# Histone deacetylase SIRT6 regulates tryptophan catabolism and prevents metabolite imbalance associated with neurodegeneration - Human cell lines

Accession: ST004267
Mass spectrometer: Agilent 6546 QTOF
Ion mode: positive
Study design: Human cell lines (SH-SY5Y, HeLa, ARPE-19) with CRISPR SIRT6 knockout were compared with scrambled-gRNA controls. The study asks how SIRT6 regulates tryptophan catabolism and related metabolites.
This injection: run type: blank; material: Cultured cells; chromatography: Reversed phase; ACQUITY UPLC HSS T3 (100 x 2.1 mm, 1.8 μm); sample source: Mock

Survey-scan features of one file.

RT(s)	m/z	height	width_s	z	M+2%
557	813.832	2.6e4	6	-	-
557	895.073	2.5e4	31	-	-
557	795.798	2.0e4	9	-	-
557	983.960	1.5e4	44	-	-
557	805.060	1.4e4	13	-	-
557	948.821	1.4e4	48	-	-
557	778.561	1.3e4	16	-	-
557	805.802	1.3e4	50	-	-
557	759.202	1.2e4	14	-	-
557	915.964	1.2e4	11	-	-
557	872.739	1.2e4	28	-	-
557	857.224	1.2e4	18	-	-
557	830.503	1.2e4	10	-	-
557	885.681	1.1e4	9	-	-
557	805.365	1.1e4	10	-	-
557	952.308	9.9e3	13	-	-
558	813.808	2.3e4	11	-	-
558	813.753	2.1e4	19	-	-
558	852.426	1.9e4	11	-	-
558	917.949	1.9e4	19	-	-
558	830.286	1.8e4	19	-	-
558	856.997	1.6e4	34	-	-
558	916.172	1.5e4	26	-	-
558	830.218	1.5e4	24	-	-
558	885.468	1.4e4	11	-	-
558	781.531	1.4e4	16	-	-
558	762.042	1.3e4	11	-	-
558	873.526	1.2e4	28	-	-
558	805.243	1.2e4	21	-	-
558	916.240	1.2e4	10	-	-
558	830.189	1.2e4	16	-	-
558	948.675	1.2e4	20	-	-
558	739.636	1.0e4	13	-	-
558	781.411	1.0e4	11	-	-
559	778.434	1.9e4	20	-	-
559	895.106	1.9e4	8	-	-
559	795.820	1.9e4	29	-	-
559	805.182	1.8e4	41	-	-
559	948.854	1.4e4	20	-	-
559	917.901	1.3e4	15	-	-
559	952.174	9.1e3	10	-	-
559	153.982	9.1e3	21	-	-
560	852.498	2.4e4	23	-	-
560	857.067	2.1e4	30	-	-
560	916.137	1.8e4	31	-	-
560	916.068	1.6e4	14	-	-
560	885.598	1.6e4	23	-	-
560	805.152	1.5e4	14	-	-
560	948.893	1.5e4	18	-	-
560	994.382	1.5e4	31	-	-
560	885.668	1.5e4	30	-	-
560	948.749	1.5e4	38	-	-
560	856.970	1.5e4	20	-	-
560	830.360	1.3e4	8	-	-
560	910.817	1.1e4	15	-	-
560	781.441	1.1e4	11	-	-
560	942.040	1.1e4	13	-	-
560	805.336	1.1e4	10	-	-
560	775.922	1.0e4	23	-	-
560	994.730	9.2e3	11	-	-
562	870.038	1.8e4	8	-	-
562	942.053	1.7e4	14	-	-
562	795.682	1.6e4	9	-	-
562	832.829	1.6e4	45	-	-
562	885.736	1.6e4	50	-	-
562	967.473	1.4e4	16	-	-
562	857.195	1.3e4	18	-	-
562	873.119	1.3e4	13	-	-
562	762.005	1.3e4	31	-	-
562	948.637	1.1e4	19	-	-
562	852.768	1.1e4	9	-	-
563	202.216	2.9e4	5	-	-
563	991.375	2.1e4	46	-	-
563	967.506	1.7e4	18	-	-
563	852.690	1.6e4	24	-	-
563	845.301	1.5e4	16	-	-
563	857.161	1.3e4	24	-	-
563	872.995	1.2e4	13	-	-
563	916.274	1.1e4	13	-	-
563	942.701	1.1e4	23	-	-
563	984.000	1.0e4	18	-	-
563	910.859	1.0e4	18	-	-
564	918.200	1.4e4	8	-	-
564	983.890	1.4e4	14	-	-
564	873.486	1.3e4	25	-	-
564	948.710	1.3e4	18	-	-
564	895.288	1.2e4	9	-	-
564	917.890	1.2e4	6	-	-
564	837.913	1.1e4	6	-	-
564	968.297	1.1e4	21	2	-
564	778.363	9.8e3	10	-	-
565	761.935	1.6e4	16	-	-
565	872.870	1.5e4	33	-	-
565	832.873	1.5e4	46	-	-
565	968.756	1.4e4	54	-	-
565	942.294	1.4e4	48	-	-
565	778.573	1.2e4	19	-	-
567	179.104	4.3e4	5	-	-
567	157.122	2.6e4	5	-	-
567	918.108	1.5e4	9	-	-
567	941.522	1.4e4	13	2	-
567	761.914	1.3e4	19	-	-
567	333.264	1.2e4	9	-	-
567	967.764	1.2e4	10	1	-
567	986.300	1.2e4	10	-	-
567	746.112	1.0e4	6	-	-
567	853.118	1.0e4	33	-	-
567	926.941	9.3e3	5	-	-
567	969.180	8.8e3	5	-	-
568	895.152	2.1e4	39	-	-
568	795.757	1.8e4	13	-	-
568	852.406	1.5e4	8	3	-
568	813.940	1.3e4	18	-	-
568	789.144	1.2e4	38	-	-
568	895.270	1.2e4	39	-	-
568	986.089	1.0e4	10	-	-
568	873.781	1.0e4	8	-	-
568	795.907	9.0e3	13	-	-
569	832.759	2.4e4	15	-	-
569	988.529	1.7e4	56	-	-
569	942.066	1.5e4	19	-	-
569	991.260	1.4e4	14	-	-
569	968.836	1.3e4	39	-	-
569	872.826	1.2e4	43	-	-
569	853.005	1.1e4	6	-	-
569	873.086	1.1e4	21	-	-
569	926.688	1.1e4	14	-	-
569	805.274	1.1e4	18	-	-
569	968.588	1.0e4	21	-	-
569	991.566	1.0e4	10	-	-
569	942.728	8.6e3	13	-	-
570	873.302	2.5e4	46	-	-
570	852.570	2.3e4	19	-	-
570	832.686	2.1e4	19	-	-
570	813.776	2.0e4	15	-	-
570	795.736	1.9e4	30	-	-
570	873.356	1.9e4	6	-	-
570	986.173	1.5e4	68	-	-
570	869.604	1.2e4	48	-	-
570	986.218	1.2e4	15	-	-
570	986.305	1.2e4	73	-	-
570	873.948	1.2e4	10	-	-
570	873.506	9.6e3	10	-	-
570	951.988	9.4e3	9	-	-
572	917.970	2.0e4	48	-	-
572	942.185	1.8e4	19	-	-
572	994.522	1.5e4	16	-	-
572	968.703	1.2e4	11	-	-
572	853.034	1.2e4	10	-	-
572	969.006	1.1e4	13	-	-
572	947.280	1.0e4	14	-	-
572	995.127	9.7e3	8	-	-
572	947.513	9.4e3	18	-	-
572	967.416	9.2e3	8	-	-
573	873.225	1.7e4	14	-	-
573	852.776	1.1e4	21	-	-
573	990.937	1.0e4	26	2	-
573	986.445	9.0e3	10	-	-
574	852.619	2.1e4	53	-	-
574	917.993	1.9e4	14	-	-
574	813.952	1.6e4	36	-	-
574	942.079	1.6e4	40	-	-
574	968.667	1.6e4	19	-	-
574	918.120	1.6e4	15	-	-
574	986.119	1.4e4	11	-	-
574	872.912	1.3e4	31	-	-
574	997.420	1.2e4	16	-	-
574	942.013	1.2e4	13	-	-
574	925.741	1.2e4	6	-	-
574	813.660	1.1e4	14	-	-
574	910.473	9.1e3	13	-	-
575	918.027	1.8e4	9	-	-
575	873.168	1.7e4	8	-	-
575	967.566	1.5e4	38	-	-
575	994.546	1.5e4	36	-	-
575	917.877	1.1e4	10	-	-
575	927.074	1.0e4	20	-	-
575	968.825	9.7e3	6	-	-
577	873.262	1.8e4	6	-	-
577	873.360	1.7e4	10	-	-
577	994.460	1.7e4	30	-	-
577	778.452	1.4e4	20	-	-
577	967.483	1.4e4	25	-	-
577	795.889	1.3e4	8	-	-
577	926.738	1.2e4	11	-	-
577	994.566	1.2e4	28	-	-
577	942.796	1.1e4	14	-	-
577	852.878	9.8e3	15	-	-
577	933.175	9.5e3	13	-	-
577	869.966	9.5e3	9	2	-
577	830.376	9.4e3	11	-	-
577	832.889	9.3e3	11	-	-
578	179.106	4.5e4	5	-	-
578	852.743	1.2e4	9	-	-
578	869.749	1.2e4	38	-	-
578	968.785	1.1e4	15	-	-
578	968.225	9.9e3	10	-	-
578	873.710	9.2e3	6	-	-
578	948.933	8.2e3	9	-	-
579	832.666	2.0e4	16	-	-
